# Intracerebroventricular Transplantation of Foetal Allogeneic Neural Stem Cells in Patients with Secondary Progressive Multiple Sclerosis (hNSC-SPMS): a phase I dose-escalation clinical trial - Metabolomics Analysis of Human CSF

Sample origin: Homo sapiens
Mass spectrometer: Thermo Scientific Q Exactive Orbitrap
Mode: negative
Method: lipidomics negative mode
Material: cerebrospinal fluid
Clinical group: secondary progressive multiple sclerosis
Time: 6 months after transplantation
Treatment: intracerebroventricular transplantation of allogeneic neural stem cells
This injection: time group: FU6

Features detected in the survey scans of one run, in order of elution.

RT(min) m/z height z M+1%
2.27 297.2436 1.0e5 - -
2.27 299.2591 8.4e4 - -
2.27 279.2331 3.9e4 - -
2.27 223.1447 9.3e4 - -
2.27 391.0200 8.4e4 - -
2.27 286.1664 5.3e4 - -
2.27 473.2179 3.5e4 - -
2.27 448.1179 3.2e4 - -
2.27 225.1241 3.1e4 - -
2.27 227.1076 2.4e4 - -
2.28 180.1022 5.0e4 - -
2.28 167.0897 3.5e4 - -
2.28 219.1133 3.4e4 - -
2.28 234.1247 3.2e4 - -
2.28 204.0259 2.5e4 - -
2.28 225.1601 2.1e4 - -
2.29 148.0757 8.4e4 - -
2.29 493.0697 6.2e4 - -
2.29 203.0283 3.8e4 - -
2.29 284.9918 3.7e4 - -
2.29 179.0558 3.5e4 - -
2.29 433.1024 3.2e4 - -
2.29 388.0612 2.0e4 - -
2.30 281.1875 2.1e4 - -
2.30 205.1087 1.7e4 - -
2.31 152.9670 1.1e5 - -
2.31 211.0459 6.7e4 - -
2.31 504.0353 4.9e4 - -
2.31 281.9799 4.7e4 - -
2.31 235.1446 2.9e4 - -
2.31 213.0252 2.7e4 - -
2.31 247.0311 9.8e4 - -
2.31 169.0337 6.5e4 - -
2.31 153.0021 6.4e4 - -
2.31 207.0871 6.2e4 - -
2.31 377.0394 4.9e4 - -
2.31 195.0144 4.9e4 - -
2.31 198.1129 4.2e4 - -
2.31 204.1139 3.3e4 - -
2.31 279.1716 3.2e4 - -
